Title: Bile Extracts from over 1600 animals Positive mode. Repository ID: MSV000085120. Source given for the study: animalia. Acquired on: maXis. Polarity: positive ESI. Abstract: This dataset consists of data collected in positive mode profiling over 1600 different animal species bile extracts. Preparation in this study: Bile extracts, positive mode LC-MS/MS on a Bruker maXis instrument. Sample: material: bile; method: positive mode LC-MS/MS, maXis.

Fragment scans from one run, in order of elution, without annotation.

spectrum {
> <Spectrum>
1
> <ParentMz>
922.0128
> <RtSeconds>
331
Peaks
104.0887/42,104.1102/48,282.2793/144,284.2972/99,301.1309/42,
302.3050/48,390.7339/36,392.9486/35,437.2019/41,481.2267/49,
540.3076/57,622.0307/37,630.0379/42,774.3973/36,789.9919/42,
922.0203/1000
}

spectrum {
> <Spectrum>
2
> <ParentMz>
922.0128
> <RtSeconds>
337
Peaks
198.8544/43,256.9611/38,282.2737/52,301.1408/59,526.9188/42,
584.8836/41,591.3709/52,615.2057/39,922.0098/1000
}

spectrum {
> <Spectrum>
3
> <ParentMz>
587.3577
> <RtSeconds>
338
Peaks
147.1187/92,159.1128/63,189.1337/87,189.1632/87,203.1416/587,
203.1774/63,204.1458/107,215.1297/75,217.1568/143,241.1668/62,
243.1765/351,244.1776/101,255.1696/261,269.1897/99,393.3263/63,
411.3232/173,412.3253/118,587.3519/1000
}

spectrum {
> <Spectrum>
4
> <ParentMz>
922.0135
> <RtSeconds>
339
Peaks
104.1085/127,132.9840/73,164.9297/44,184.0774/52,301.1370/138,
338.2673/45,483.2431/49,542.2828/68,542.3204/81,543.3433/46,
644.0150/65,755.5590/57,875.2752/44,922.0132/1000
}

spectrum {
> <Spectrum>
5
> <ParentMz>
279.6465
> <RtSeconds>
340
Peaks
104.1046/65,125.0010/408,131.0013/60,139.0354/60,149.0206/264,
150.0198/67,167.0270/76,181.0212/271,184.0242/86,184.0725/1000,
185.0786/142,190.9646/64,216.9784/338,228.9764/91,233.1410/73,
240.0426/64,240.0971/457,246.9718/64
}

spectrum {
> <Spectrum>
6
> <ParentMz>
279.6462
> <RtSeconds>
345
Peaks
104.1072/201,112.9906/89,125.0000/170,131.0016/71,149.0130/135,
167.0264/93,181.0232/70,184.0735/1000,185.0748/60,190.9631/77,
210.9690/59,216.9786/256,224.1078/69,228.9782/193,240.0978/141,
244.0261/61,246.9903/47,254.9978/48
}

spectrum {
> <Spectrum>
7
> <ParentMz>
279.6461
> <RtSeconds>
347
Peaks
104.1088/389,112.9917/127,125.0018/119,131.0013/113,149.0132/260,
162.9501/82,167.0228/83,172.9522/128,184.0738/1000,185.0741/86,
190.9324/102,190.9615/169,198.9670/118,216.9798/212,228.9756/279,
240.0973/157,244.0236/97,246.9820/83
}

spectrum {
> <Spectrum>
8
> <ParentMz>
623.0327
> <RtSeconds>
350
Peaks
289.9451/58,290.9315/56,329.9636/57,331.9483/128,351.9527/91,
353.9584/53,393.9683/232,395.9645/60,413.9735/106,415.9689/123,
455.9875/179,457.9795/61,475.9902/214,477.9872/398,540.0052/941,
541.0146/126,558.0134/352,623.0330/1000
}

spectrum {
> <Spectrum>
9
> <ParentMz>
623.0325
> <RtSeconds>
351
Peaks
269.9390/58,289.9435/100,290.9277/59,331.9511/134,333.9484/65,
351.9593/105,393.9708/234,413.9751/130,415.9698/128,455.9857/248,
457.9799/81,475.9934/227,477.9872/406,478.9927/66,540.0072/1000,
541.0101/107,558.0164/338,623.0334/860
}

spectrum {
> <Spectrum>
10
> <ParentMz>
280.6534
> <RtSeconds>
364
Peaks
104.1067/235,124.9979/64,130.9996/126,136.9279/75,149.0157/181,
163.0169/78,167.0248/112,180.9571/64,184.0743/1000,190.9631/142,
198.9649/89,216.9735/216,228.9769/207,240.0968/122,244.0246/116,
246.9850/103,258.0422/77,273.0078/61
}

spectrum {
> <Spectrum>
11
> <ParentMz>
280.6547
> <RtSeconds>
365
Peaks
104.1074/239,105.1136/94,111.1147/94,123.1188/87,131.0041/172,
149.0210/442,150.0298/98,162.9393/85,167.0232/102,181.0132/87,
184.0735/1000,210.9744/155,216.9769/432,228.9432/89,228.9774/148,
240.1039/105,244.0230/112,279.1028/87
}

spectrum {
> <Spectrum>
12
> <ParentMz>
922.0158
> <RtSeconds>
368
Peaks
104.0938/66,104.1099/135,184.0741/70,251.9573/54,301.1415/177,
485.2336/55,544.3320/126,680.8276/53,735.6076/56,789.9970/73,
922.0132/1000
}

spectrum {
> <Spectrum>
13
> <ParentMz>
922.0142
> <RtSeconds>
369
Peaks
104.1119/90,119.0837/54,184.0192/46,184.0490/48,301.1295/117,
314.0917/46,337.2546/68,452.2829/46,473.2161/48,485.2709/50,
541.0140/45,782.5441/44,922.0036/1000
}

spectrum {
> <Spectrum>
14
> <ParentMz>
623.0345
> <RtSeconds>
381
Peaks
269.9391/68,289.9351/77,331.9462/151,351.9616/101,393.9687/270,
413.9505/76,413.9838/103,415.9740/195,455.9854/191,457.9838/106,
475.9920/255,477.9850/469,478.9746/64,539.9126/90,540.0074/1000,
540.9912/127,558.0189/374,623.0331/939
}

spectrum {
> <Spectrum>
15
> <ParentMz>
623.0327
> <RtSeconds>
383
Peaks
289.9444/65,311.9484/59,331.9536/121,351.9565/80,373.9639/79,
393.9683/269,413.9758/152,415.9738/149,455.9878/199,457.9789/89,
475.9975/215,477.9877/356,540.0041/1000,540.9845/58,541.0164/102,
558.0176/316,559.0128/72,623.0335/944
}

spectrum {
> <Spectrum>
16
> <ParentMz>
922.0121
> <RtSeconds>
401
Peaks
146.9898/73,184.0779/50,226.9438/49,262.0782/64,301.1370/205,
479.3155/69,542.4899/53,578.5328/46,599.4729/87,644.0229/69,
782.5976/46,922.0148/1000
}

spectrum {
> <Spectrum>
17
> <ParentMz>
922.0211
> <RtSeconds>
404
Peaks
135.0014/76,146.9701/93,184.0785/81,226.9658/53,279.1658/54,
286.8539/53,301.1541/125,302.1534/95,407.0679/54,723.4677/85,
726.9351/57,780.5363/51,782.5256/62,782.5742/78,809.5326/52,
912.7689/53,922.0132/1000
}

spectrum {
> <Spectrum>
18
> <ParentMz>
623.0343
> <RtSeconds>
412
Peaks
287.9425/77,289.9433/74,291.9427/62,331.9561/115,351.9554/111,
373.9647/70,393.9710/250,413.9748/172,415.9712/212,455.9889/249,
457.9809/88,475.9914/249,477.9871/492,478.9964/91,540.0038/967,
541.0099/134,558.0128/334,623.0297/1000
}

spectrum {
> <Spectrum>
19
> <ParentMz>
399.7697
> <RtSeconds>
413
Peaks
98.9936/200,104.1103/189,135.0036/207,163.0139/198,184.0641/449,
190.9568/236,199.0645/220,216.9835/251,239.2356/191,311.2908/291,
331.1711/218,331.2209/260,335.2018/320,337.1458/220,337.1906/213,
339.1620/213,339.2200/1000,357.2291/489
}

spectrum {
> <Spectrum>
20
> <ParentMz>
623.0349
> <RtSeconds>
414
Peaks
287.9467/77,289.9456/90,331.9526/185,351.9568/97,353.9568/72,
391.9719/95,393.9694/241,413.9760/142,415.9738/185,455.9869/183,
457.9702/72,475.9893/199,477.9873/491,478.9888/72,540.0072/1000,
541.0069/141,558.0189/384,623.0325/899
}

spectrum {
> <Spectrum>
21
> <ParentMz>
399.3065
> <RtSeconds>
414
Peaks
98.9898/40,125.0002/47,133.9755/51,163.0097/117,184.0725/45,
189.0755/24,241.9954/28,258.9894/34,311.1766/25,317.1427/33,
317.1893/41,321.2120/45,322.2290/24,331.2181/61,337.1982/26,
339.2164/127,357.2329/64,399.3062/1000
}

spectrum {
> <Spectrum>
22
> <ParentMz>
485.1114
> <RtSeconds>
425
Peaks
124.9976/56,184.0763/67,209.0117/38,225.0566/39,226.0437/62,
227.0263/51,263.0633/42,283.0505/43,421.1830/37,483.3851/54,
485.1071/1000
}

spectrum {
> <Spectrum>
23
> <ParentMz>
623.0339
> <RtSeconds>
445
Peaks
329.9608/84,331.9539/154,351.9644/132,393.9708/246,395.9688/122,
413.9758/171,415.9721/198,455.9883/216,475.9961/240,477.9216/62,
477.9874/397,478.9878/62,539.8986/65,540.0058/1000,541.0034/79,
542.0256/59,558.0189/330,623.0332/956
}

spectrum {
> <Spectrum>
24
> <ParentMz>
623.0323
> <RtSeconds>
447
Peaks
287.9464/78,289.9415/137,290.9256/79,311.9430/61,331.9563/130,
333.9474/68,351.9628/86,393.9692/258,395.9728/82,413.9808/223,
415.9643/153,455.9849/234,475.9970/212,477.9855/423,540.0063/1000,
541.0092/165,558.0119/360,623.0292/990
}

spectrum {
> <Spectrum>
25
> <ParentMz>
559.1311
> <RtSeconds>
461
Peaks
223.0704/45,225.0335/29,227.0318/23,229.0347/30,234.1299/28,
255.0744/23,304.0155/27,357.0753/50,358.0705/36,559.1295/1000
}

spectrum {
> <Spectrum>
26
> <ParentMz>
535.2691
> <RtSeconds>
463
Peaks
225.0400/15,285.0063/22,299.0692/16,303.0167/26,355.0610/34,
371.0998/16,447.2476/16,448.2027/17,463.2570/39,464.2408/17,
464.3016/15,475.2692/18,476.1424/13,476.2616/60,477.2477/20,
507.2565/29,508.2713/20,535.2688/1000
}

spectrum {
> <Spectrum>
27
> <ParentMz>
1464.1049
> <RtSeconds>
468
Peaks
184.0731/1000,185.0739/65,706.5373/52,732.4475/86,732.5582/856,
733.4688/78,733.5683/291,734.5529/105,735.5706/92,746.5696/48,
754.5089/87,756.5162/43,760.5930/54,780.5438/49,781.5525/54,
782.5306/62,804.5591/48,1464.1162/219
}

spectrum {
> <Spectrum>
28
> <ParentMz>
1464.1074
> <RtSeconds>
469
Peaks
104.1077/33,184.0735/1000,185.0757/57,198.0868/39,706.5316/33,
732.4431/74,732.5508/626,733.5558/241,734.5560/110,735.5547/33,
746.5559/44,754.5428/93,755.5331/42,760.5764/52,780.5610/36,
782.5619/33,805.5455/30,1464.1014/191
}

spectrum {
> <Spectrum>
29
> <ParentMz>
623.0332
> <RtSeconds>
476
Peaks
245.9375/72,289.9418/136,290.9222/72,331.9553/138,351.9620/104,
393.9696/128,413.9777/177,415.9628/111,455.9829/165,457.9793/67,
475.9908/152,477.9391/77,477.9892/286,539.9222/90,540.0024/757,
541.0125/96,558.0090/255,623.0316/1000
}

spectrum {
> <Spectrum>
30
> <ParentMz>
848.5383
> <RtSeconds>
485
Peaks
146.9834/1000,184.0739/346,575.5024/282,576.5067/97,577.5151/156,
597.4911/492,598.4974/221,599.4879/233,600.5059/73,721.4785/406,
722.4958/254,723.4927/231,724.4901/87,780.4266/79,780.5474/649,
781.5595/404,782.5662/368,783.5698/260
}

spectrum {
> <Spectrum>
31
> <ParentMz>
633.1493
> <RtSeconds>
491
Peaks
264.2534/48,301.0668/42,357.0643/57,364.9977/25,633.1520/1000
}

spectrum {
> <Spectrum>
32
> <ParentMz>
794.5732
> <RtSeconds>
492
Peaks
146.9823/208,184.0729/1000,185.0763/126,186.0747/57,597.4844/34,
613.5173/57,651.5387/108,652.5289/52,721.4768/48,722.4828/30,
723.4951/39,737.5002/56,749.5125/46,780.5530/184,781.5507/74,
782.5750/48,783.5726/32,790.6022/50
}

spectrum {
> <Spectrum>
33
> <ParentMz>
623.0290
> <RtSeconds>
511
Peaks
245.9220/100,291.9383/94,311.9471/90,331.9519/194,333.9501/110,
351.9524/94,353.9498/134,393.9680/302,413.9703/189,415.9576/197,
455.9825/189,475.9949/420,477.9865/456,539.9071/124,540.0099/1000,
541.0051/157,558.0149/327,623.0287/956
}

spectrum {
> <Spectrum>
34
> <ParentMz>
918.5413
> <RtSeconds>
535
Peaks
146.9827/829,467.2676/34,577.5182/137,578.5172/91,599.4144/49,
599.5029/332,600.4816/106,723.4904/404,724.4867/188,725.5059/73,
780.5390/70,781.5441/35,782.4167/93,782.5637/1000,783.4907/117,
783.5756/417,784.5884/101,785.5445/67
}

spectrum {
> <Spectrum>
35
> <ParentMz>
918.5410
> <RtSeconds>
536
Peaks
146.9805/680,164.9941/52,467.2034/51,577.5218/139,578.5142/63,
599.5002/325,600.5031/190,723.3639/47,723.4909/470,724.4985/200,
725.4878/53,780.5510/55,782.2587/57,782.4490/97,782.5635/1000,
783.5699/463,784.5699/180,832.5930/49
}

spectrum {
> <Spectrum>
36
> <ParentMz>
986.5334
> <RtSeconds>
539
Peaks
146.9816/538,184.0736/76,577.5159/124,599.5012/348,600.5216/103,
723.3674/91,723.4872/496,724.4976/251,725.4774/58,780.5720/65,
782.3608/67,782.5641/1000,783.5742/655,784.5725/195,810.5751/61,
810.6068/65,811.5895/59,850.5522/69
}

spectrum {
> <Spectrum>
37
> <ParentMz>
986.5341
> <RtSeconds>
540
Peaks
146.9796/214,184.0710/55,577.5145/71,599.4298/40,599.4970/190,
600.5138/63,723.4983/467,724.4092/40,724.5020/136,725.4865/57,
780.5617/46,782.5664/1000,783.4435/52,783.5723/372,784.5794/153,
785.5732/47,810.6042/66,850.5550/57
}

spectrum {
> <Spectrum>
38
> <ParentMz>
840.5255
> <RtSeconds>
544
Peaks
146.9815/1000,164.9912/74,184.0735/382,226.9407/93,577.4996/135,
577.5340/114,578.5223/138,599.5002/393,600.5114/206,723.4978/410,
724.4388/68,724.4889/252,724.5392/90,782.5761/718,783.5704/369,
784.5752/151,838.1904/87,838.6253/78
}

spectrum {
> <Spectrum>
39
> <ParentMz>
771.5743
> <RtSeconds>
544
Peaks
146.9829/199,184.0729/1000,185.0753/62,585.4899/39,586.4856/21,
599.4447/21,599.4927/52,600.5036/21,697.4755/31,709.4691/38,
710.4750/33,723.4866/71,724.5004/37,756.5435/47,760.5806/78,
761.5846/36,768.5512/55,769.5498/58
}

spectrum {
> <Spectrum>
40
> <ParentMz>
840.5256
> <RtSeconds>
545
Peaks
146.9814/1000,184.0748/420,185.0732/102,577.4823/105,577.5264/188,
599.5005/509,600.5114/138,655.5620/120,723.4944/529,724.5005/214,
780.5465/94,782.3992/88,782.5634/871,783.5606/428,784.5377/107,
784.5738/96,832.5831/99,838.6096/96
}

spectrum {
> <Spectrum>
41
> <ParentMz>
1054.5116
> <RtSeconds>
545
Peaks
146.9782/254,577.5255/99,599.4702/86,600.4930/50,723.4933/247,
724.4420/86,724.4899/57,725.5017/59,751.5198/62,780.5709/61,
782.3505/65,782.3940/52,782.5667/1000,783.5691/490,784.5760/174,
810.5901/59,811.6142/49,850.5629/49
}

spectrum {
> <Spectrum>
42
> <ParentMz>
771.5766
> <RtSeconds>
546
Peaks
146.9823/157,184.0730/1000,185.0762/48,563.4981/22,585.4619/17,
585.4952/25,586.4880/19,599.5026/61,600.5222/25,709.4769/37,
723.4933/77,724.4968/31,756.5563/43,757.5536/16,760.5887/74,
761.5825/43,768.5511/49,769.5464/27
}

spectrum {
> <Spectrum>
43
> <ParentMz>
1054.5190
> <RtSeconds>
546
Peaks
146.9770/146,577.5123/66,599.4923/146,723.4511/112,723.4978/156,
724.4997/67,751.4869/43,756.5611/38,782.5671/1000,783.4653/100,
783.5634/476,784.3655/41,784.5789/132,785.5828/39,810.5864/83,
810.6344/37,832.5761/51,850.5732/51
}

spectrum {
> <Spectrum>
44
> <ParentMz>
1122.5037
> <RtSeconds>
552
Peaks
146.9804/126,184.0612/56,599.5021/58,600.5104/81,723.4842/254,
724.5085/142,782.3622/62,782.4531/124,782.5689/1000,783.4193/89,
783.5749/508,784.4573/60,784.5787/134,812.6125/57,833.5770/67,
850.5642/122,851.5530/177,918.5684/62
}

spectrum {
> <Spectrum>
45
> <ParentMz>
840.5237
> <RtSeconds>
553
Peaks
146.9833/1000,184.0699/264,577.4541/117,577.5027/131,577.5352/158,
578.5233/137,599.5001/381,600.5179/90,649.5154/109,655.5662/159,
657.5303/84,723.5054/510,724.4962/137,782.5615/848,783.5787/374,
784.5670/126,838.2063/99,838.6360/98
}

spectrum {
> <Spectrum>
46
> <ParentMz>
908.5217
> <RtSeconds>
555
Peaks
146.9835/819,184.0785/84,305.9819/152,577.4998/102,577.5345/156,
599.4949/462,600.4874/111,600.5358/90,710.4791/88,723.4895/505,
724.4904/135,725.5044/92,756.5322/80,782.4648/115,782.5679/1000,
783.5676/524,784.5711/98,832.5764/91
}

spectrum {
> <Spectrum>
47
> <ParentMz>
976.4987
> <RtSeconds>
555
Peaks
146.9821/606,467.2235/63,577.5239/89,599.4727/205,625.4858/81,
723.3214/71,723.4961/326,724.5015/80,725.5047/67,751.5467/67,
756.5625/90,773.4924/98,782.4155/106,782.5664/1000,783.5690/643,
784.5830/239,810.6116/138,840.4256/67
}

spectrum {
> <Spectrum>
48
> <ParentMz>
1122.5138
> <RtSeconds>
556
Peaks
578.5309/84,599.5084/82,723.4985/182,724.5005/159,782.4150/114,
782.4477/137,782.5701/1000,783.4423/117,783.5734/545,784.5656/162,
785.5323/73,785.6057/86,808.5818/71,810.5856/125,850.5416/320,
851.5120/78,851.5391/84,851.5883/100
}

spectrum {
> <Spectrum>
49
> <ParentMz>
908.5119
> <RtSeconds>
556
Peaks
146.9793/571,184.0728/80,305.9864/128,577.4713/109,577.5175/162,
599.5101/488,600.5105/235,649.5299/98,723.4941/457,724.5098/126,
756.5524/112,782.3521/84,782.4880/191,782.5618/1000,783.5097/191,
783.5836/485,784.5605/153,812.5954/86
}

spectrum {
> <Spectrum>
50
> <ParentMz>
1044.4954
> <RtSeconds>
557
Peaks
146.9837/233,184.0737/177,577.4917/65,599.4969/123,723.4229/84,
723.5040/443,724.4792/179,773.5450/59,782.4202/113,782.5646/1000,
783.5851/469,784.5638/191,809.5930/61,810.5827/128,810.6207/114,
832.5840/73,840.5060/80,850.5654/113
}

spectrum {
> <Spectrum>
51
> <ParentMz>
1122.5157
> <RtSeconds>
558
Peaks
146.9831/77,577.5352/72,578.5310/60,599.4984/117,600.4795/80,
723.4960/170,724.4935/86,756.5505/92,782.4201/61,782.5666/1000,
783.5717/654,784.5197/102,784.5819/245,810.6005/119,811.6117/66,
850.4972/76,850.5681/122,851.5785/77
}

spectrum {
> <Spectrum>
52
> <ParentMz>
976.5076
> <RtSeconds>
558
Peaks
146.9794/354,184.0761/119,577.5312/69,599.3885/77,599.5062/130,
600.4895/105,601.5069/59,723.4889/285,724.4883/177,751.5174/73,
756.5598/65,782.2952/141,782.5631/1000,783.5712/361,784.5517/94,
784.6039/95,810.5967/111,840.5284/81
}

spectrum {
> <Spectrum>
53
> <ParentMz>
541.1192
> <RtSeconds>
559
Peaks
135.0043/6,167.0552/13,168.0515/5,200.9481/6,239.0999/8,
252.2674/7,256.2464/7,264.2697/11,265.2661/7,284.2873/8,
300.0158/5,300.0681/18,301.0677/19,311.2876/6,346.9799/5,
541.1172/1000
}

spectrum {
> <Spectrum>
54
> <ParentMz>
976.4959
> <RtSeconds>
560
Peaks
146.9834/297,184.0701/120,577.5214/101,599.4967/253,600.5126/92,
723.3971/100,723.4825/560,724.4901/183,782.3693/124,782.4518/166,
782.5574/1000,783.5144/200,783.5646/375,784.5632/205,810.5823/88,
810.6169/138,840.5233/115,850.5638/87
}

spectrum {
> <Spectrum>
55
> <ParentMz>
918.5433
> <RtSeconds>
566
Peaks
146.9818/659,265.2535/41,577.4339/50,577.5184/171,578.5204/95,
599.4998/337,600.5069/158,601.5015/50,723.4923/489,724.4783/190,
725.5043/60,782.3698/35,782.5651/1000,783.4309/54,783.5659/582,
784.5641/179,785.5821/63,850.5482/36
}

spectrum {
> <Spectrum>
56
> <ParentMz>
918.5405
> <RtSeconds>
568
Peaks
146.9816/555,265.2434/31,467.2212/27,526.3268/26,577.5144/156,
578.5344/64,599.4928/391,600.5001/137,601.4977/51,723.4933/533,
724.4340/67,724.4961/257,725.5151/66,782.5685/1000,783.4594/67,
783.5739/550,784.5824/151,785.5765/30
}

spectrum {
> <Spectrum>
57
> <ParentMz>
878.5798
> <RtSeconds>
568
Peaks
146.9803/1000,305.9842/96,605.5538/172,606.5457/101,625.5391/102,
627.5427/321,628.5304/175,749.5140/207,751.5305/598,752.5406/172,
753.5474/95,782.5656/95,808.5723/250,808.6114/190,809.5804/174,
810.5952/792,811.5957/431,812.6183/284
}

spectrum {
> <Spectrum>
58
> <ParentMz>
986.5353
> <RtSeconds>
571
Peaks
146.9821/278,164.9932/36,577.5255/63,578.4988/32,578.5400/27,
599.5026/162,600.4860/64,601.5067/34,723.4984/363,724.3939/27,
724.5046/198,725.5107/62,782.4590/81,782.5719/1000,783.5698/536,
784.5746/155,785.6077/27,850.5570/34
}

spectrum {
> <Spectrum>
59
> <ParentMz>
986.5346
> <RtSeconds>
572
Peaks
146.9800/188,164.9973/38,226.9516/33,421.2325/36,577.5249/66,
599.5077/129,600.5018/83,601.5056/31,723.4975/276,724.4983/145,
725.4879/35,782.4209/63,782.5709/1000,783.5736/471,784.5850/147,
785.5662/31,810.5920/46,850.5420/49
}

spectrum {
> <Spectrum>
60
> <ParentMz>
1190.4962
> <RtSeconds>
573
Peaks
146.9809/166,184.0682/81,198.0949/64,599.4943/74,723.4872/105,
724.5125/61,782.5675/1000,783.5737/584,784.5646/149,785.5863/66,
810.6090/231,811.5970/66,812.6180/68,832.5905/70,833.5984/68,
850.5417/100,850.5949/70,851.5758/68
}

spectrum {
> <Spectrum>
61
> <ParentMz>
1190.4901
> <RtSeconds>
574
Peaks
184.0679/70,723.5013/129,782.4199/76,782.5711/1000,783.5744/540,
784.5787/251,785.6068/76,808.5786/74,809.5717/77,810.6063/251,
811.6218/109,812.6111/75,832.5899/120,833.5923/112,850.4959/102,
850.5579/284,851.5681/132,918.5361/69
}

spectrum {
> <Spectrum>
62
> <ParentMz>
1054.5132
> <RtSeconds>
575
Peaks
146.9821/31,723.4746/89,724.5040/34,782.3199/57,782.5682/1000,
783.4204/41,783.5708/562,784.5820/159,785.5574/38,810.5862/45,
812.5561/32,850.5582/250,851.5508/142,852.5276/31,852.5729/31,
918.5484/107,919.5501/47,920.5491/35
}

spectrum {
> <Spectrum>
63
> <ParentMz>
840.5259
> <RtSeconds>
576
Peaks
146.9455/84,146.9808/1000,158.9697/78,184.0719/336,226.9479/205,
362.9291/93,575.5169/65,577.5139/324,599.4988/445,600.5057/150,
723.4031/157,723.4980/487,724.5021/180,782.5674/932,783.4881/97,
783.5686/405,784.5995/115,838.6033/85
}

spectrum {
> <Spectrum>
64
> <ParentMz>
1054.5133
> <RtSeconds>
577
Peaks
146.9831/215,226.9532/51,577.5164/79,599.4418/53,599.4974/154,
600.4872/36,723.4893/304,724.5089/154,725.4952/50,782.3838/65,
782.5696/1000,783.4374/36,783.5745/521,784.5693/191,810.5936/36,
850.5629/84,851.5540/57,918.5339/39
}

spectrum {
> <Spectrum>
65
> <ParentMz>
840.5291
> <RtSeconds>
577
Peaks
146.9826/1000,147.9892/125,164.9955/120,184.0731/192,226.9471/244,
239.2387/82,362.9224/86,430.9125/87,577.5217/128,578.5210/161,
599.5042/500,600.5109/181,723.4119/99,723.4948/511,724.4974/121,
725.5026/73,782.5659/651,783.5692/319
}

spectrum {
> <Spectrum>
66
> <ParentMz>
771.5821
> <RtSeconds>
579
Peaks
146.9815/197,184.0739/1000,185.0737/48,216.9211/50,226.9443/100,
577.5303/41,587.4611/31,599.4752/60,600.5059/50,710.4752/31,
723.4843/59,724.5077/37,725.4880/36,756.5533/62,760.5741/102,
761.5912/34,768.5316/69,769.5479/33
}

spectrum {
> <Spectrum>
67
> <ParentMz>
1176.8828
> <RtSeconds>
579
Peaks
184.0739/76,723.4896/101,756.5728/107,760.5860/55,782.4453/74,
782.5645/1000,783.4742/58,783.5742/376,784.5746/158,808.5815/62,
810.5234/65,810.5952/247,811.5801/78,812.6123/54,812.6547/69,
832.5331/60,832.5932/72,850.5486/77
}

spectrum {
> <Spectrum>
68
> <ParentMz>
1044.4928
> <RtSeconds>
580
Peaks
146.9800/226,184.0728/88,216.9209/71,226.9504/87,498.8674/67,
577.5153/88,599.5049/134,600.4980/129,723.4969/250,724.4679/145,
751.5291/77,782.5602/1000,783.5692/506,784.5621/115,785.5964/74,
810.5898/133,812.5996/65,840.5204/65
}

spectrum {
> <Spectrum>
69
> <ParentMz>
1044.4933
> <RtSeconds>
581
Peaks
146.9831/138,226.9545/127,362.9212/56,430.9215/76,599.4861/130,
599.5287/79,627.5035/57,723.5048/193,724.4702/84,782.4356/106,
782.5697/1000,783.5681/467,784.5121/113,784.5471/122,784.5972/127,
810.6022/131,832.5342/75,842.5436/58
}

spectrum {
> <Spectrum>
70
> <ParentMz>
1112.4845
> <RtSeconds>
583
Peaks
146.9842/98,226.9512/128,599.4761/70,599.5189/109,723.4835/203,
724.4984/68,756.5684/115,782.4521/160,782.5728/1000,783.5679/455,
784.5719/139,785.5778/62,810.6232/65,832.6024/88,840.5621/63,
842.5317/69,850.5613/86,851.5182/64
}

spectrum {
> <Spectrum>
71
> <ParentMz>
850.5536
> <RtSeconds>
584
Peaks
146.9804/661,164.9958/29,265.2440/21,577.4199/28,577.5162/197,
578.5199/94,579.5101/25,599.4990/419,600.5009/192,601.5121/55,
723.2835/23,723.4953/550,724.4900/193,725.5071/80,782.5613/1000,
783.5690/465,784.5695/178,785.5713/23
}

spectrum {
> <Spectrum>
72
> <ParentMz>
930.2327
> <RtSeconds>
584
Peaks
146.9804/142,184.0762/37,223.0697/27,226.9550/46,361.0365/26,
577.5013/26,599.4933/47,600.4729/25,611.4913/29,627.5190/28,
723.4566/30,723.5070/40,782.5462/102,783.5829/78,808.5958/36,
810.6037/50,858.6139/25,930.2253/1000
}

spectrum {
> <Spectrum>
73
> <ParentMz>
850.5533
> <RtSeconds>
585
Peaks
146.9820/889,164.9898/52,184.0764/34,226.9449/56,265.2527/33,
467.2507/41,577.5135/298,578.5191/96,599.5016/610,600.4427/61,
600.5045/199,601.5029/50,723.4948/559,724.4918/283,725.4961/74,
782.5681/1000,783.5706/492,784.5742/145
}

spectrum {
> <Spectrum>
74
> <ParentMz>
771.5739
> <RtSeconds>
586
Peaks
146.9822/214,158.9597/33,184.0734/1000,185.0777/71,226.9518/185,
362.9193/74,430.9193/51,585.4955/62,599.5095/61,709.4676/32,
723.4856/94,724.5193/36,756.5223/36,756.5588/41,760.5255/42,
760.5930/61,761.5999/40,768.5720/35
}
